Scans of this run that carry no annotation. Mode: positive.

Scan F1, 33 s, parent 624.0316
393.969=3 455.986=2 475.992=3 477.988=4 540.004=12
558.015=4 622.029=100 624.032=2

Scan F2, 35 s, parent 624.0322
393.969=3 455.985=2 475.992=2 477.988=5 540.003=12
558.015=4 622.028=100 624.030=2

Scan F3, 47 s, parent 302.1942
102.091=21 107.060=26 108.069=17 185.081=67 186.090=100
187.092=18 204.031=22 219.042=18 221.057=47 223.055=21

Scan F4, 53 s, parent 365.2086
129.100=50 130.085=73 147.112=45 157.097=69 185.092=57
185.162=100 244.128=39 262.138=81 284.123=74 333.178=50

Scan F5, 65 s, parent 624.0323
393.969=3 455.985=3 475.991=3 477.988=4 540.004=11
558.015=4 622.029=100

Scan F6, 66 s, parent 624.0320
393.969=3 413.974=2 455.985=2 475.992=3 477.987=5
540.004=11 558.015=4 622.029=100 624.033=2

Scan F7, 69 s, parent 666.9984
327.168=3 354.936=3 457.984=4 475.989=4 540.008=11
558.017=5 582.025=4 622.026=100 622.113=6 623.024=15

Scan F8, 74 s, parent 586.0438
131.960=14 150.940=14 152.056=18 206.098=13 393.968=17
455.990=22 475.993=20 558.018=100 559.020=16 586.049=46

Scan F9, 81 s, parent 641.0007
171.955=13 256.158=12 329.069=12 340.716=15 426.931=12
434.377=12 464.511=14 540.010=15 582.007=17 602.016=100

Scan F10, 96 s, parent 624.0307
331.952=2 393.969=3 413.974=2 455.986=2 475.991=3
477.987=4 540.004=13 558.015=4 622.029=100 624.032=2

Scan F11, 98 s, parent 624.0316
393.968=3 455.986=3 475.991=3 477.988=5 540.004=11
558.014=4 622.028=100

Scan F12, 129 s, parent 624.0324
393.969=3 413.975=2 455.986=3 475.992=3 477.987=5
540.004=12 558.015=4 622.029=100 624.032=2

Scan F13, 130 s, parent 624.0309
393.969=3 455.986=3 475.992=3 477.988=5 540.004=11
558.014=4 622.029=100

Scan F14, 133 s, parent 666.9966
363.420=4 395.026=4 414.043=4 417.716=4 475.995=5
540.004=13 558.015=4 622.026=100 622.112=6 623.029=16

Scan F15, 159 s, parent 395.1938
110.071=100 120.080=22 122.070=14 195.084=19 213.096=16
235.089=18 257.139=18 285.136=16 307.131=14 327.159=19

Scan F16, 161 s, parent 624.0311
331.952=2 393.970=3 415.971=2 455.985=3 475.992=3
477.987=5 540.004=12 558.014=3 622.029=100 624.031=2

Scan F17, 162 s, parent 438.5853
120.082=36 129.102=100 139.085=22 141.100=55 185.094=22
185.126=21 185.165=44 213.160=49 226.117=23 289.185=32

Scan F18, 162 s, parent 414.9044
129.102=100 141.100=28 157.095=34 169.096=27 185.162=47
213.156=25 216.098=34 218.149=31 226.116=26 284.128=25

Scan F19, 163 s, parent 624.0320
393.970=3 413.975=2 455.985=2 475.991=3 477.988=4
540.004=11 558.013=4 622.029=100 624.031=2

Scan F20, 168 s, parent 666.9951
152.056=5 156.075=6 400.211=5 422.025=5 423.914=4
475.985=5 477.989=7 540.008=15 622.028=100 623.029=16

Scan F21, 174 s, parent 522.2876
129.102=56 157.095=58 185.090=44 185.165=100 213.159=94
226.117=34 244.127=38 284.119=40 372.694=46 412.214=44

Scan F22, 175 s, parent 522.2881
157.097=30 185.091=24 185.163=100 186.167=20 201.121=26
213.160=47 284.120=30 371.158=20 412.215=20 416.211=18

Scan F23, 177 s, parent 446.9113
110.070=72 115.089=26 129.066=39 129.102=64 156.077=46
159.090=100 186.123=44 199.070=42 216.096=32 216.128=27

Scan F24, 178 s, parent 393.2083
129.103=13 285.126=13 309.151=11 327.161=19 329.173=28
330.178=11 338.022=11 347.188=24 348.187=16 393.209=100

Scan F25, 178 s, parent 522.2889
129.102=39 141.101=16 157.096=37 185.092=25 185.164=100
213.160=42 244.127=21 284.122=23 372.699=26 416.212=18

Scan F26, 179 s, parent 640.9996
172.955=18 274.975=19 288.085=15 377.039=16 431.176=16
537.238=16 538.045=17 587.214=16 602.023=100 630.980=15

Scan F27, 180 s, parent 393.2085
110.071=12 120.081=10 307.131=10 309.151=8 311.167=12
327.160=15 329.177=11 348.183=7 368.656=7 393.207=100

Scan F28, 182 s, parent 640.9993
135.010=19 267.895=20 286.135=21 291.141=26 373.969=23
393.976=24 590.272=18 602.024=100 603.026=25 617.973=20

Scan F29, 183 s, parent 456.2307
110.071=36 156.076=100 159.076=73 186.086=21 187.070=28
187.143=17 216.096=37 227.112=75 287.136=40 326.176=18

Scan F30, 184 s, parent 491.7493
110.071=53 129.104=23 141.064=33 156.076=100 159.075=37
187.069=67 216.096=25 227.113=74 258.109=37 287.131=36

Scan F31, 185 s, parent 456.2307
110.071=34 156.076=100 159.076=99 187.069=43 209.103=31
216.097=59 217.096=13 227.112=55 287.131=36 397.218=13

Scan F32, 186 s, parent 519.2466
102.054=39 129.103=50 136.075=100 157.134=36 175.116=64
226.113=35 247.108=64 258.112=48 265.117=85 488.279=46

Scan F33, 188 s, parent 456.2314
110.071=38 141.066=17 156.076=100 158.092=15 159.076=52
187.071=17 199.068=14 216.097=43 227.114=53 287.133=33

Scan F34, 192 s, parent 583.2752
102.057=28 129.068=38 136.077=52 187.070=36 221.094=62
258.110=62 272.121=29 400.212=37 488.280=41 558.015=100

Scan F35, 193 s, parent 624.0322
393.970=3 413.975=2 455.986=2 475.992=3 477.987=4
540.004=10 558.014=4 622.029=100 624.031=2

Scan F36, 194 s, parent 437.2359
110.071=33 120.080=19 129.103=23 186.121=19 227.111=20
231.115=14 249.127=18 254.154=18 425.249=18 437.233=100

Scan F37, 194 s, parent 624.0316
393.969=2 413.975=2 455.985=3 475.992=3 477.987=5
540.004=12 558.014=4 622.029=100

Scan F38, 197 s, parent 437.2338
136.076=6 143.113=12 183.118=5 187.089=5 227.114=6
231.106=5 240.134=8 323.143=5 327.186=6 437.234=100

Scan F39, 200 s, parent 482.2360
110.070=35 115.085=12 129.101=13 136.074=37 147.076=22
159.091=100 160.097=24 209.103=26 248.110=12 266.121=14

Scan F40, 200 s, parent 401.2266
110.072=29 113.961=27 115.959=100 120.079=22 129.100=24
133.971=52 140.999=24 229.921=26 269.938=20 369.166=29

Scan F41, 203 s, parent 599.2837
110.071=100 207.086=20 257.138=20 260.195=20 285.133=22
382.165=19 397.674=19 441.199=25 446.877=18 540.747=24

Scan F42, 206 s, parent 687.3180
110.072=52 136.076=50 148.059=79 157.135=44 185.126=67
261.143=100 337.197=54 365.187=64 602.018=46 622.291=63

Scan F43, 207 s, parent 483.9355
110.072=66 120.080=37 129.101=67 156.077=100 171.149=58
199.143=46 209.103=39 266.161=47 481.258=47 482.261=37

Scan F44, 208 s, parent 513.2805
129.102=58 141.103=30 156.008=31 156.076=100 159.090=37
185.165=52 213.160=23 215.138=27 216.095=35 244.104=27

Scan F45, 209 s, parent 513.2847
110.071=36 129.102=73 141.100=26 156.076=100 157.098=46
159.092=46 185.164=61 186.124=30 213.160=25 285.166=21

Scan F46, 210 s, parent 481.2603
120.082=23 129.102=34 130.106=12 157.095=12 159.111=18
186.122=15 260.191=11 301.189=19 414.257=11 481.259=100

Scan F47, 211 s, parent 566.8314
106.051=5 108.044=23 109.050=4 129.103=7 156.011=100
157.013=5 173.128=14 285.020=86 286.021=25 287.016=8

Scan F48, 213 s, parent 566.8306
92.049=5 108.044=15 156.010=100 157.014=5 173.129=11
230.111=8 231.095=4 285.019=95 286.024=7 287.017=6

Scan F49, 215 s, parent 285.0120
92.047=15 108.041=100 109.044=6 130.012=13 132.009=2
156.006=75 157.009=5

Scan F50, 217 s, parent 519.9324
129.097=64 130.061=26 141.096=43 157.089=51 159.085=40
185.086=33 185.157=100 213.152=30 216.090=30 245.083=51

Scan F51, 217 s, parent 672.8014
189.076=26 201.116=100 213.077=20 229.109=25 244.157=19
245.064=17 284.111=21 298.128=39 464.707=23 546.252=21

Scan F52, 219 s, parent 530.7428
110.068=30 120.078=100 183.106=13 197.102=15 217.090=23
228.127=15 229.115=16 235.100=17 263.096=22 282.114=14

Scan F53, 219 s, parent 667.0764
129.099=9 173.120=8 227.062=9 240.126=12 265.119=7
558.008=8 585.234=9 622.015=100 623.013=17 624.017=7

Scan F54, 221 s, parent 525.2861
110.070=60 136.075=19 164.122=20 183.112=19 207.119=21
237.123=37 320.124=17 336.178=17 423.223=17 525.286=100

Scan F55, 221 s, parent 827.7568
129.102=100 183.150=15 185.092=16 187.143=15 213.085=20
215.136=13 226.118=29 240.135=46 244.128=17 619.306=16

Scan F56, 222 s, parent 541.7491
110.070=31 166.062=25 181.106=23 192.077=33 209.103=100
209.135=20 212.101=27 238.121=23 308.169=19 538.223=45

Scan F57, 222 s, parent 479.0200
110.069=22 129.102=100 136.077=24 157.095=21 159.093=27
185.090=24 186.123=51 216.095=25 226.119=20 244.125=20

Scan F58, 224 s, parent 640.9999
129.102=34 157.098=42 159.092=29 187.085=31 226.119=27
240.134=39 254.145=31 475.275=26 582.002=39 602.019=100

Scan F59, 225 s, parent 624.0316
393.969=3 455.985=3 475.991=3 477.986=6 540.005=13
558.015=3 622.029=100 624.031=3

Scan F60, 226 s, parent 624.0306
393.970=3 413.975=2 455.986=2 475.992=3 477.987=5
540.004=12 558.016=4 622.029=100 624.031=2

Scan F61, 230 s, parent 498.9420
110.071=67 129.102=40 132.102=26 136.074=31 164.116=33
166.059=73 203.137=27 209.140=27 220.106=36 237.133=100

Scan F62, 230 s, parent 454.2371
102.058=32 110.071=85 120.081=80 156.076=97 169.096=43
237.133=19 251.147=19 255.147=34 280.138=100 393.221=24

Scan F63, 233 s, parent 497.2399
104.054=16 120.080=44 206.099=67 207.102=15 219.132=21
233.167=12 251.121=100 252.123=18 261.157=11 279.115=38

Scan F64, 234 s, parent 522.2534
110.071=100 120.080=28 136.075=53 166.061=19 192.100=19
195.087=27 213.097=24 235.118=33 237.122=89 270.119=21

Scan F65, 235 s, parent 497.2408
104.052=19 120.080=27 132.080=15 206.098=43 207.100=9
219.134=12 233.163=14 251.119=100 252.122=10 279.115=35

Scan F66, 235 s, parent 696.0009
110.071=40 120.079=23 136.075=20 213.097=33 235.117=33
237.122=100 238.124=38 265.116=44 270.118=28 285.132=18

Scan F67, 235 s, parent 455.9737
110.072=69 120.079=72 141.100=53 166.059=57 169.099=27
186.092=25 200.138=31 209.103=100 227.114=63 322.186=43

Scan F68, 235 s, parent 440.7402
106.047=22 120.080=29 129.102=54 155.117=23 173.127=100
174.128=23 201.125=31 209.089=20 226.120=21 244.126=48

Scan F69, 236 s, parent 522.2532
110.071=100 120.081=47 136.075=61 166.060=24 192.100=21
195.087=25 207.122=21 213.097=69 235.117=42 237.122=77

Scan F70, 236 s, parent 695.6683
110.071=57 136.077=28 157.100=21 197.130=22 213.095=46
235.115=27 237.123=100 265.118=67 284.151=24 412.225=28

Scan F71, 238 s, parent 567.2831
110.073=37 129.102=49 136.075=100 197.128=58 215.099=34
215.136=86 237.132=35 251.103=69 325.215=28 378.164=36

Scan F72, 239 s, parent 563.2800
110.071=100 120.080=40 136.075=32 159.076=29 187.071=27
209.098=27 209.137=28 235.117=28 237.124=27 370.174=33

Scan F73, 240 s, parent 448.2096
110.072=100 111.078=17 120.080=49 130.049=48 225.096=17
235.118=46 285.132=23 382.189=20 397.682=17 400.170=21

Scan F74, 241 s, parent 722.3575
201.123=100 226.152=23 229.116=35 284.121=20 298.137=42
343.235=21 383.192=20 399.188=29 514.263=18 645.334=18

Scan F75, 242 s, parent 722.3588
201.122=100 213.087=18 226.152=24 229.118=47 284.124=20
298.138=37 316.148=28 343.231=36 399.184=16 645.334=16

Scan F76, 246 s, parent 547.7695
110.070=72 127.050=47 129.102=100 146.116=38 186.090=40
186.123=41 209.102=92 288.080=46 538.224=67 539.220=52

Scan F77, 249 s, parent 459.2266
110.071=100 120.080=49 136.074=97 174.090=20 192.103=18
207.119=19 235.116=20 237.123=36 238.125=17 257.138=21

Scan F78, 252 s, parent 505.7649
110.072=59 159.075=72 186.086=24 187.069=40 209.101=29
237.132=26 255.143=100 287.133=27 326.183=34 496.285=29

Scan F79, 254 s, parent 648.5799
110.071=19 157.133=100 159.090=21 185.127=65 188.070=42
213.087=26 284.121=20 310.138=18 493.717=25 567.237=20

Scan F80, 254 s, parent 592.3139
110.070=31 129.101=45 130.050=44 131.051=28 147.077=100
218.114=31 277.140=28 361.689=82 407.215=41 554.280=33

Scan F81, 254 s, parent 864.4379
110.070=27 157.133=24 169.092=21 185.128=100 298.204=29
299.208=26 315.139=29 747.380=29 765.372=39 766.038=23

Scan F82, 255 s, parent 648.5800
110.070=26 120.081=20 129.101=47 157.133=100 159.088=26
185.092=25 185.127=73 188.070=49 429.686=19 567.239=25

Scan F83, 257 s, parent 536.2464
110.071=67 120.080=39 129.102=16 136.075=37 192.099=24
235.117=45 236.121=16 237.123=100 238.123=19 257.139=16

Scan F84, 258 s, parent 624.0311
393.969=3 413.974=2 455.985=3 475.991=3 477.987=5
540.005=11 558.014=3 622.029=100 624.030=3

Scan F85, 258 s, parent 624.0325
393.969=3 455.984=2 475.992=3 477.988=4 540.005=12
558.015=4 622.029=100 624.032=2

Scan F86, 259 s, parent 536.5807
110.071=100 120.080=51 136.076=45 174.090=62 192.103=28
207.128=52 225.097=28 235.115=71 237.123=42 265.116=43

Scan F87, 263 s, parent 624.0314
393.970=3 455.986=2 475.992=3 477.988=5 540.004=12
558.016=4 622.029=100

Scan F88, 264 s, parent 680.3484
129.103=25 156.077=47 173.128=51 183.148=100 211.143=36
235.117=46 236.119=21 253.129=77 580.295=41 580.790=24

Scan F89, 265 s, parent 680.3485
110.071=23 136.075=24 156.076=34 173.128=100 183.149=83
211.142=46 235.120=60 253.128=66 580.792=32 622.024=23

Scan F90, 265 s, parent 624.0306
393.969=2 455.986=2 475.992=3 477.988=4 540.005=11
558.016=4 622.029=100

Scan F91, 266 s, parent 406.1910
110.072=72 120.081=19 136.074=100 166.060=31 192.101=45
207.121=31 235.118=62 237.122=96 238.126=28 303.145=46

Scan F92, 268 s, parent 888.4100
104.055=18 186.087=16 212.101=39 217.151=26 283.140=65
330.130=59 428.248=100 429.252=31 433.173=17 888.406=37

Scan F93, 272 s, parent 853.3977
110.071=23 120.080=25 235.117=34 237.122=100 238.127=17
246.143=19 265.117=76 599.280=17 647.810=21 853.398=31

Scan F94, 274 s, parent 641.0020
104.055=22 129.103=26 156.077=20 171.077=23 230.148=33
235.116=29 312.150=22 383.189=20 602.020=100 603.021=25

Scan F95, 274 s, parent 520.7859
110.071=42 129.102=57 132.082=23 159.090=80 166.060=40
186.123=51 220.107=37 237.133=100 267.179=24 350.221=25

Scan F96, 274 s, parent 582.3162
110.072=100 120.080=71 129.102=65 169.094=34 173.128=46
209.101=31 227.111=44 251.148=36 280.142=33 393.225=31

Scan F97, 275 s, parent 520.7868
110.073=45 129.101=71 132.081=35 159.090=90 170.060=48
186.123=35 211.142=38 227.102=37 237.134=100 350.218=51

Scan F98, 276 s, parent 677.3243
132.101=53 159.073=44 203.137=42 209.102=100 212.101=53
283.139=35 440.682=37 538.222=49 669.263=68 671.258=40

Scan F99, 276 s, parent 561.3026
110.070=25 120.080=23 146.062=44 166.061=39 188.070=100
189.072=35 205.099=28 237.133=39 251.144=34 350.217=29

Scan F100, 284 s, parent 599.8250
129.102=46 130.064=17 155.081=17 159.091=19 169.133=100
197.126=41 216.133=52 229.153=48 286.177=17 312.154=58

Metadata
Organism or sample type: Homo sapiens
Instrument: maXis
Material: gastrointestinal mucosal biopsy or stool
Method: aqueous extract, maXis
Dataset: Human dataset
Accession: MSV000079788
